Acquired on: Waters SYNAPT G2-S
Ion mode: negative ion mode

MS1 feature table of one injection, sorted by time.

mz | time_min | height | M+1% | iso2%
295.132 | 19.24 | 2.1e2 | - | -
299.148 | 19.24 | 2.0e2 | - | -
444.874 | 19.29 | 2.7e2 | - | -
382.169 | 19.29 | 2.5e2 | - | -
740.794 | 19.29 | 2.0e2 | - | -
594.809 | 19.37 | 3.0e2 | - | -
333.933 | 19.37 | 3.0e2 | - | -
646.814 | 19.37 | 2.8e2 | - | -
730.767 | 19.37 | 2.8e2 | - | -
265.953 | 19.37 | 2.4e2 | - | -
662.789 | 19.37 | 2.3e2 | - | -
352.908 | 19.42 | 1.8e2 | - | -
362.932 | 19.47 | 3.0e2 | - | -
86.998 | 19.47 | 1.8e2 | - | -
249.982 | 19.47 | 1.6e2 | - | -
565.291 | 19.47 | 1.4e2 | - | -
174.041 | 19.52 | 2.6e2 | - | -
187.090 | 19.52 | 2.5e2 | - | -
408.178 | 19.52 | 1.5e2 | - | -
214.024 | 19.52 | 1.3e2 | - | -
288.935 | 19.57 | 3.0e2 | - | -
197.028 | 19.57 | 1.9e2 | - | -
